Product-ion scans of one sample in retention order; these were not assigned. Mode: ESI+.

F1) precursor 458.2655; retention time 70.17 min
peak_list <- data.frame(m_z = c(71.970, 162.078, 177.065, 178.074, 179.082, 191.081, 205.080, 350.185, 354.087, 381.269, 392.225, 392.269, 407.258, 423.252, 425.264),
  y = c(3, 8, 6, 6, 7, 6, 4, 17, 3, 4, 6, 100, 4, 6, 17))

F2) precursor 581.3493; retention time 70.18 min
peak_list <- data.frame(m_z = c(82.888, 121.088, 267.336, 392.268, 464.291, 520.317, 581.346),
  y = c(2, 2, 3, 21, 22, 15, 100))

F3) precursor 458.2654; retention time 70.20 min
peak_list <- data.frame(m_z = c(172.786, 178.075, 191.082, 366.178, 392.269, 404.067, 407.253, 425.262),
  y = c(5, 8, 8, 10, 100, 5, 6, 21))

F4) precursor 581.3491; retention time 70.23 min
peak_list <- data.frame(m_z = c(86.067, 157.141, 329.928, 392.267, 464.289, 520.316, 521.321, 581.346),
  y = c(2, 2, 2, 23, 19, 11, 3, 100))

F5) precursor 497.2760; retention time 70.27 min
peak_list <- data.frame(m_z = c(55.935, 66.054, 75.007, 84.929, 139.973, 161.071, 162.079, 175.086, 176.059, 177.065, 221.128, 265.878, 376.238, 380.268, 408.264),
  y = c(3, 4, 4, 5, 5, 22, 7, 9, 7, 100, 5, 4, 8, 7, 94))

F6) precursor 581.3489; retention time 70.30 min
peak_list <- data.frame(m_z = c(52.971, 131.036, 185.082, 336.279, 392.268, 434.279, 464.288, 477.700, 493.435, 505.295, 520.315, 521.325, 533.318, 581.346),
  y = c(1, 2, 2, 2, 16, 4, 18, 2, 2, 2, 13, 3, 2, 100))

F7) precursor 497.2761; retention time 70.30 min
peak_list <- data.frame(m_z = c(134.864, 161.072, 165.090, 175.086, 176.059, 177.065, 226.748, 341.674, 376.238, 380.267, 408.264),
  y = c(5, 21, 5, 8, 6, 100, 5, 6, 20, 7, 88))

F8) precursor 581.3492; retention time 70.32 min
peak_list <- data.frame(m_z = c(56.083, 228.833, 392.268, 434.281, 464.291, 493.427, 520.317, 550.525, 581.346),
  y = c(2, 2, 18, 2, 17, 2, 15, 2, 100))

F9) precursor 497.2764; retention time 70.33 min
peak_list <- data.frame(m_z = c(54.914, 113.129, 118.988, 126.114, 161.071, 162.078, 175.087, 176.058, 177.065, 304.711, 314.383, 376.237, 380.271, 408.263, 431.863, 445.984, 493.603),
  y = c(3, 5, 4, 4, 10, 7, 9, 6, 100, 5, 4, 19, 8, 90, 5, 5, 6))

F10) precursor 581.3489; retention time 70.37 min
peak_list <- data.frame(m_z = c(236.021, 392.269, 405.908, 434.279, 464.291, 520.318, 581.346),
  y = c(2, 21, 2, 2, 14, 14, 100))

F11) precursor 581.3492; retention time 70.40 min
peak_list <- data.frame(m_z = c(126.025, 363.673, 392.268, 434.278, 464.289, 505.294, 520.318, 533.329, 581.346),
  y = c(1, 1, 18, 3, 19, 2, 11, 2, 100))

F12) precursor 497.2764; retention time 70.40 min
peak_list <- data.frame(m_z = c(138.166, 161.070, 175.087, 177.065, 191.081, 243.033, 304.909, 334.310, 376.235, 380.270, 408.263, 482.901),
  y = c(7, 12, 9, 100, 10, 8, 7, 7, 9, 7, 98, 7))

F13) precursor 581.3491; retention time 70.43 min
peak_list <- data.frame(m_z = c(84.914, 392.268, 398.710, 434.281, 464.289, 472.684, 504.750, 517.339, 520.315, 521.323, 533.322, 581.346),
  y = c(1, 21, 2, 6, 20, 2, 2, 2, 15, 2, 3, 100))

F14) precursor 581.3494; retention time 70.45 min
peak_list <- data.frame(m_z = c(67.078, 108.924, 222.035, 228.052, 332.147, 392.269, 434.282, 464.291, 505.293, 520.318, 521.324, 533.325, 581.347),
  y = c(1, 1, 2, 2, 2, 20, 3, 21, 2, 15, 3, 3, 100))

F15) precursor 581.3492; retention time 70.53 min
peak_list <- data.frame(m_z = c(71.876, 112.863, 292.806, 392.268, 434.280, 464.291, 520.316, 521.331, 581.346),
  y = c(1, 1, 1, 22, 7, 18, 16, 3, 100))

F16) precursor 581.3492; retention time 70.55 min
peak_list <- data.frame(m_z = c(107.889, 136.047, 151.093, 232.851, 392.267, 434.279, 464.289, 520.317, 521.331, 581.347),
  y = c(1, 2, 1, 2, 15, 2, 13, 12, 2, 100))

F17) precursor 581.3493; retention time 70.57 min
peak_list <- data.frame(m_z = c(103.969, 186.055, 188.922, 227.973, 251.267, 268.734, 380.165, 392.269, 434.281, 464.291, 520.318, 521.321, 533.328, 581.346),
  y = c(1, 1, 1, 1, 1, 1, 2, 18, 2, 16, 9, 2, 2, 100))

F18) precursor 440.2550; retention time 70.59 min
peak_list <- data.frame(m_z = c(162.079, 175.087, 177.066, 205.062, 207.077, 217.133, 336.170, 350.184, 364.201, 366.180, 392.232, 393.239, 406.245, 407.256, 408.227, 422.243, 423.251, 440.254),
  y = c(9, 3, 9, 3, 3, 2, 9, 9, 6, 3, 4, 8, 15, 100, 2, 15, 3, 11))

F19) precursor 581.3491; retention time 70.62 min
peak_list <- data.frame(m_z = c(58.968, 132.925, 230.188, 299.340, 347.762, 392.268, 406.327, 434.280, 464.289, 505.297, 520.318, 521.320, 533.330, 581.346),
  y = c(1, 1, 1, 1, 1, 19, 1, 2, 15, 1, 14, 2, 2, 100))

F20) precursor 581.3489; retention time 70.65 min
peak_list <- data.frame(m_z = c(52.930, 71.022, 77.084, 311.718, 320.838, 392.268, 434.281, 464.291, 485.320, 505.294, 520.317, 521.331, 533.323, 581.346),
  y = c(1, 1, 1, 2, 1, 19, 4, 18, 1, 1, 12, 2, 2, 100))

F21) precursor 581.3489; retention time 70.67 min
peak_list <- data.frame(m_z = c(127.970, 370.076, 392.267, 434.279, 464.289, 505.296, 520.321, 521.328, 533.323, 557.111, 581.346),
  y = c(1, 1, 18, 5, 17, 2, 10, 2, 3, 1, 100))

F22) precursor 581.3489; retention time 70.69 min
peak_list <- data.frame(m_z = c(115.903, 124.078, 167.027, 172.869, 284.784, 392.267, 434.277, 464.288, 520.316, 521.328, 533.328, 581.347),
  y = c(1, 1, 1, 1, 1, 19, 5, 18, 10, 2, 2, 100))

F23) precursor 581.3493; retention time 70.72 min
peak_list <- data.frame(m_z = c(62.887, 137.166, 392.268, 434.279, 464.289, 493.595, 505.296, 520.318, 521.327, 533.319, 581.346),
  y = c(1, 1, 20, 4, 16, 2, 2, 10, 2, 2, 100))

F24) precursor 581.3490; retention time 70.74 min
peak_list <- data.frame(m_z = c(101.959, 135.044, 145.165, 218.114, 386.276, 392.269, 434.278, 464.290, 505.296, 508.381, 520.318, 521.326, 533.323, 569.275, 570.811, 581.347),
  y = c(1, 1, 1, 1, 1, 21, 4, 16, 1, 1, 14, 4, 4, 1, 1, 100))

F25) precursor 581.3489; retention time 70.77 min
peak_list <- data.frame(m_z = c(64.021, 350.218, 357.037, 392.269, 434.281, 464.289, 520.318, 521.324, 581.347),
  y = c(1, 1, 1, 21, 2, 16, 14, 6, 100))

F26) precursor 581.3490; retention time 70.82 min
peak_list <- data.frame(m_z = c(66.976, 183.157, 240.945, 392.267, 403.477, 412.307, 434.279, 464.291, 503.424, 505.298, 520.319, 521.325, 533.329, 581.346),
  y = c(1, 1, 2, 20, 1, 1, 2, 18, 2, 2, 12, 2, 2, 100))

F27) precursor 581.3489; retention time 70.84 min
peak_list <- data.frame(m_z = c(88.036, 92.979, 233.789, 238.990, 392.267, 434.280, 464.290, 505.288, 520.319, 521.327, 533.322, 581.346),
  y = c(1, 1, 1, 1, 20, 5, 19, 2, 16, 2, 2, 100))

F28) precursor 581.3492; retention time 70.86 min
peak_list <- data.frame(m_z = c(126.947, 136.015, 216.200, 246.054, 283.848, 392.268, 434.274, 464.289, 505.289, 520.317, 521.328, 533.326, 581.346),
  y = c(1, 1, 1, 1, 1, 22, 3, 19, 1, 15, 5, 4, 100))

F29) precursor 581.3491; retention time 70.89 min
peak_list <- data.frame(m_z = c(64.963, 126.143, 221.744, 231.925, 272.822, 318.730, 392.268, 434.282, 464.289, 505.293, 507.437, 520.318, 521.326, 533.329, 581.346),
  y = c(1, 1, 1, 1, 1, 1, 20, 4, 16, 2, 1, 15, 5, 2, 100))

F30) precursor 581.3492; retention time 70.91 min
peak_list <- data.frame(m_z = c(121.012, 392.269, 434.279, 464.289, 520.316, 521.330, 550.301, 581.347),
  y = c(1, 22, 3, 19, 14, 4, 1, 100))

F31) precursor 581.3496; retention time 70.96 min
peak_list <- data.frame(m_z = c(56.001, 392.269, 434.278, 464.290, 520.317, 521.327, 533.320, 581.347),
  y = c(1, 22, 5, 18, 14, 5, 1, 100))

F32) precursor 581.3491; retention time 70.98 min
peak_list <- data.frame(m_z = c(121.155, 173.825, 392.268, 423.787, 434.280, 464.291, 520.318, 521.328, 533.326, 581.347),
  y = c(1, 1, 20, 1, 6, 18, 13, 1, 4, 100))

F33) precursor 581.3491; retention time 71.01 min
peak_list <- data.frame(m_z = c(392.268, 434.278, 464.290, 505.292, 520.317, 521.323, 532.201, 533.322, 581.346),
  y = c(19, 2, 18, 2, 16, 5, 1, 4, 100))

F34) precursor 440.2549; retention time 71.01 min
peak_list <- data.frame(m_z = c(74.038, 135.055, 162.078, 177.065, 205.060, 265.049, 281.249, 325.012, 336.169, 350.183, 364.203, 366.186, 392.230, 393.240, 406.248, 407.256, 422.242, 423.247),
  y = c(3, 3, 17, 5, 3, 3, 3, 3, 6, 6, 5, 3, 6, 5, 17, 100, 17, 4))

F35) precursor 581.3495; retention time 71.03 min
peak_list <- data.frame(m_z = c(120.879, 157.172, 193.978, 229.874, 290.041, 367.887, 392.268, 420.371, 434.279, 464.288, 520.319, 521.330, 533.325, 581.347),
  y = c(1, 2, 2, 1, 1, 2, 27, 1, 7, 17, 13, 2, 2, 100))

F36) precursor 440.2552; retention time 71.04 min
peak_list <- data.frame(m_z = c(135.056, 162.079, 175.087, 177.065, 205.059, 217.133, 309.147, 336.171, 350.184, 364.202, 392.230, 393.238, 406.248, 407.256, 408.229, 422.243, 423.252, 440.253),
  y = c(3, 14, 5, 14, 4, 3, 3, 14, 5, 4, 6, 7, 19, 100, 3, 15, 5, 12))

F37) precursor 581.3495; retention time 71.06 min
peak_list <- data.frame(m_z = c(100.108, 127.971, 154.008, 332.146, 392.270, 434.281, 464.289, 505.297, 520.317, 521.325, 533.328, 581.346),
  y = c(1, 1, 1, 1, 19, 5, 15, 3, 14, 5, 4, 100))

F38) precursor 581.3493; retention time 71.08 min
peak_list <- data.frame(m_z = c(54.899, 75.901, 82.941, 185.184, 220.078, 392.268, 434.280, 464.290, 505.295, 520.317, 521.326, 533.329, 581.347),
  y = c(1, 1, 1, 1, 1, 21, 5, 17, 1, 13, 4, 1, 100))

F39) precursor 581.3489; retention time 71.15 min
peak_list <- data.frame(m_z = c(98.870, 117.092, 305.341, 323.731, 356.436, 392.267, 434.280, 463.245, 464.290, 520.319, 521.325, 533.327, 581.347),
  y = c(1, 1, 1, 1, 1, 18, 5, 1, 17, 12, 3, 3, 100))

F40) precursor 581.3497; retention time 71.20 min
peak_list <- data.frame(m_z = c(52.048, 70.098, 242.066, 255.274, 301.141, 315.685, 392.267, 434.280, 464.290, 505.297, 520.318, 521.326, 533.325, 581.346),
  y = c(1, 1, 1, 1, 1, 1, 22, 5, 16, 1, 16, 3, 2, 100))

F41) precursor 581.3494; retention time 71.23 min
peak_list <- data.frame(m_z = c(51.983, 52.908, 130.066, 372.710, 392.268, 426.305, 434.282, 464.289, 505.297, 520.318, 521.330, 533.325, 552.720, 581.346),
  y = c(1, 1, 1, 1, 18, 1, 4, 19, 2, 11, 4, 2, 1, 100))

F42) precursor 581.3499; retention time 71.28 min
peak_list <- data.frame(m_z = c(247.206, 268.063, 392.268, 434.280, 464.289, 520.318, 521.326, 533.323, 543.458, 581.346),
  y = c(1, 1, 23, 4, 16, 12, 2, 2, 1, 100))

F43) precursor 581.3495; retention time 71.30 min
peak_list <- data.frame(m_z = c(75.949, 130.067, 142.895, 149.027, 228.905, 272.780, 392.268, 398.267, 429.141, 434.279, 464.290, 505.299, 520.316, 521.326, 533.322, 548.586, 581.346),
  y = c(1, 1, 1, 1, 1, 1, 19, 1, 1, 5, 13, 1, 12, 2, 4, 1, 100))

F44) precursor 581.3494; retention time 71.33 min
peak_list <- data.frame(m_z = c(109.913, 143.980, 357.702, 392.268, 421.086, 434.279, 464.288, 493.465, 505.290, 520.318, 521.325, 533.326, 581.346),
  y = c(1, 1, 2, 27, 1, 6, 18, 1, 2, 13, 3, 3, 100))

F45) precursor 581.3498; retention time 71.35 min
peak_list <- data.frame(m_z = c(109.060, 217.967, 305.968, 374.194, 392.268, 434.280, 464.289, 520.317, 521.325, 533.323, 581.346),
  y = c(1, 1, 1, 1, 22, 4, 15, 14, 4, 2, 100))

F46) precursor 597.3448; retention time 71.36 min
peak_list <- data.frame(m_z = c(50.993, 172.075, 181.844, 214.267, 217.049, 290.128, 331.126, 408.263, 448.254, 450.274, 480.282, 505.296, 537.320, 565.316, 597.340),
  y = c(5, 7, 7, 7, 15, 53, 7, 34, 8, 30, 8, 40, 9, 13, 100))

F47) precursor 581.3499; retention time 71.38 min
peak_list <- data.frame(m_z = c(92.048, 159.164, 184.815, 246.949, 346.950, 392.267, 392.316, 393.775, 424.033, 434.280, 464.291, 505.299, 520.319, 521.327, 533.326, 581.347),
  y = c(1, 1, 1, 1, 1, 21, 1, 1, 1, 5, 18, 2, 11, 4, 1, 100))

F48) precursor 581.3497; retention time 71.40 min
peak_list <- data.frame(m_z = c(51.052, 53.009, 392.269, 434.282, 464.289, 507.544, 520.317, 521.330, 533.329, 581.347),
  y = c(1, 1, 19, 3, 15, 1, 12, 2, 2, 100))

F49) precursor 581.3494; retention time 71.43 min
peak_list <- data.frame(m_z = c(67.048, 125.073, 144.854, 172.075, 392.268, 426.438, 434.276, 464.289, 505.292, 510.225, 520.319, 521.326, 533.329, 581.346),
  y = c(1, 1, 1, 1, 18, 1, 2, 18, 1, 1, 14, 5, 2, 100))

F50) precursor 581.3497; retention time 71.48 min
peak_list <- data.frame(m_z = c(90.880, 244.874, 330.887, 362.021, 392.267, 401.430, 434.280, 464.291, 505.298, 520.318, 521.323, 533.323, 581.346),
  y = c(1, 1, 1, 1, 18, 1, 4, 15, 1, 10, 2, 1, 100))

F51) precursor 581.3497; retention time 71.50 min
peak_list <- data.frame(m_z = c(64.904, 82.949, 198.898, 389.728, 390.135, 392.269, 434.274, 464.292, 520.316, 521.325, 533.328, 581.347),
  y = c(1, 1, 1, 2, 2, 21, 4, 12, 11, 2, 3, 100))

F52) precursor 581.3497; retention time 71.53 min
peak_list <- data.frame(m_z = c(81.935, 332.279, 392.268, 434.280, 464.290, 505.294, 520.314, 521.321, 533.328, 581.347),
  y = c(1, 1, 20, 5, 16, 1, 13, 5, 2, 100))

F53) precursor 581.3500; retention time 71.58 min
peak_list <- data.frame(m_z = c(51.036, 392.268, 397.679, 427.174, 434.280, 464.290, 497.174, 505.298, 520.318, 521.324, 533.326, 581.346),
  y = c(1, 23, 1, 1, 6, 18, 1, 1, 16, 3, 1, 100))

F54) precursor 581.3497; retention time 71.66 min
peak_list <- data.frame(m_z = c(92.126, 109.007, 142.903, 238.750, 238.893, 247.110, 392.268, 434.277, 464.292, 520.318, 521.328, 533.326, 581.346),
  y = c(2, 2, 2, 2, 2, 2, 23, 6, 16, 11, 3, 6, 100))

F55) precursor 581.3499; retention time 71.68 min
peak_list <- data.frame(m_z = c(58.988, 99.134, 208.154, 284.067, 344.354, 355.289, 376.069, 392.268, 434.278, 464.290, 520.317, 521.323, 533.323, 537.686, 581.347),
  y = c(1, 1, 1, 1, 1, 1, 1, 20, 5, 18, 13, 2, 2, 1, 100))

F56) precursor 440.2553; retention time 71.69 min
peak_list <- data.frame(m_z = c(177.065, 320.391, 350.188, 351.688, 364.200, 393.240, 406.246, 407.256, 410.493, 440.254),
  y = c(8, 5, 6, 5, 7, 6, 8, 100, 5, 21))

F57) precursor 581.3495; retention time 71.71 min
peak_list <- data.frame(m_z = c(60.915, 79.000, 80.906, 87.095, 97.010, 339.856, 392.268, 434.283, 464.290, 520.319, 521.327, 533.324, 536.624, 581.346),
  y = c(1, 1, 1, 1, 1, 1, 20, 5, 16, 11, 5, 2, 1, 100))

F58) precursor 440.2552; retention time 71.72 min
peak_list <- data.frame(m_z = c(126.890, 177.065, 284.062, 310.061, 407.255, 422.241, 440.253),
  y = c(5, 8, 6, 5, 100, 13, 12))

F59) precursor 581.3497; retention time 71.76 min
peak_list <- data.frame(m_z = c(60.888, 151.804, 210.835, 392.267, 434.279, 464.289, 505.295, 520.319, 521.325, 533.329, 581.346),
  y = c(1, 1, 1, 20, 3, 14, 2, 10, 2, 2, 100))

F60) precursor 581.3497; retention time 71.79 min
peak_list <- data.frame(m_z = c(392.268, 434.282, 464.288, 520.318, 521.326, 533.321, 581.346),
  y = c(21, 2, 13, 9, 2, 2, 100))

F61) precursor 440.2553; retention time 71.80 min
peak_list <- data.frame(m_z = c(162.079, 177.065, 282.876, 291.992, 330.144, 392.230, 393.242, 406.245, 407.255, 422.246, 440.254),
  y = c(8, 9, 7, 6, 6, 8, 8, 11, 100, 8, 14))

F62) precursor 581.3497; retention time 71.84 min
peak_list <- data.frame(m_z = c(68.070, 68.995, 73.906, 392.268, 443.350, 464.290, 501.747, 517.986, 520.318, 521.325, 533.330, 581.346),
  y = c(2, 1, 2, 21, 2, 14, 2, 2, 12, 6, 2, 100))

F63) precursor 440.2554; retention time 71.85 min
peak_list <- data.frame(m_z = c(60.046, 162.078, 317.854, 392.228, 393.238, 406.250, 407.255, 440.254),
  y = c(4, 9, 6, 7, 10, 8, 100, 22))

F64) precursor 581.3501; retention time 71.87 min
peak_list <- data.frame(m_z = c(115.979, 126.122, 223.941, 392.267, 434.279, 435.715, 464.290, 489.306, 520.316, 533.325, 559.186, 581.346),
  y = c(2, 2, 2, 21, 3, 2, 17, 2, 13, 6, 2, 100))

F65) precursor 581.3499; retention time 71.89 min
peak_list <- data.frame(m_z = c(59.987, 89.909, 142.950, 239.271, 392.267, 434.277, 464.291, 503.220, 520.320, 581.347),
  y = c(2, 2, 2, 2, 30, 2, 17, 2, 12, 100))

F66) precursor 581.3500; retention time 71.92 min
peak_list <- data.frame(m_z = c(70.062, 103.046, 116.078, 256.214, 392.268, 434.280, 464.292, 500.984, 520.315, 521.324, 533.324, 581.346),
  y = c(2, 2, 2, 2, 21, 3, 15, 2, 15, 3, 2, 100))

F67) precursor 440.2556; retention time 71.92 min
peak_list <- data.frame(m_z = c(57.064, 162.079, 175.087, 177.066, 200.080, 208.975, 350.186, 364.199, 383.910, 406.249, 407.256, 422.243, 440.255),
  y = c(4, 10, 9, 10, 6, 6, 7, 9, 6, 8, 100, 25, 7))

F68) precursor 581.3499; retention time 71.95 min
peak_list <- data.frame(m_z = c(362.998, 392.268, 434.279, 464.288, 520.314, 521.326, 533.330, 581.346),
  y = c(2, 22, 4, 13, 14, 3, 3, 100))

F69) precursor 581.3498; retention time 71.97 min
peak_list <- data.frame(m_z = c(184.101, 371.254, 392.269, 419.825, 434.278, 464.291, 520.319, 521.321, 533.322, 581.346),
  y = c(2, 2, 21, 2, 3, 17, 13, 3, 4, 100))

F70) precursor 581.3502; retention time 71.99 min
peak_list <- data.frame(m_z = c(85.935, 143.876, 392.269, 464.289, 505.300, 520.318, 581.347),
  y = c(2, 3, 13, 11, 4, 13, 100))

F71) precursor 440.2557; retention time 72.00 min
peak_list <- data.frame(m_z = c(162.078, 175.086, 198.002, 208.170, 248.163, 336.168, 350.183, 393.241, 406.245, 407.255, 408.227, 422.243, 423.248, 440.253),
  y = c(11, 30, 5, 5, 9, 7, 8, 7, 8, 100, 8, 30, 6, 8))

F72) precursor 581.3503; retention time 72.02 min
peak_list <- data.frame(m_z = c(57.928, 60.906, 246.095, 392.269, 402.424, 434.281, 464.292, 520.318, 581.347),
  y = c(3, 2, 3, 22, 3, 4, 14, 17, 100))

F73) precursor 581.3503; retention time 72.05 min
peak_list <- data.frame(m_z = c(70.006, 111.978, 137.078, 137.090, 338.385, 392.267, 464.290, 520.320, 533.328, 581.347),
  y = c(3, 3, 3, 3, 3, 23, 16, 7, 4, 100))

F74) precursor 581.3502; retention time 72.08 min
peak_list <- data.frame(m_z = c(66.021, 118.138, 257.157, 392.270, 445.029, 464.290, 493.454, 520.317, 533.324, 581.345),
  y = c(3, 3, 3, 25, 3, 16, 4, 14, 4, 100))

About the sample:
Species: Streptomyces coelicolor
Acquired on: Diones UltiMate 3000
Study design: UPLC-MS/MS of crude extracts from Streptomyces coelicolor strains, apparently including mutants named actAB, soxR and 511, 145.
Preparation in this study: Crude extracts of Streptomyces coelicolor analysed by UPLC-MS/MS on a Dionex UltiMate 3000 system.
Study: Streptomyces data August 2019
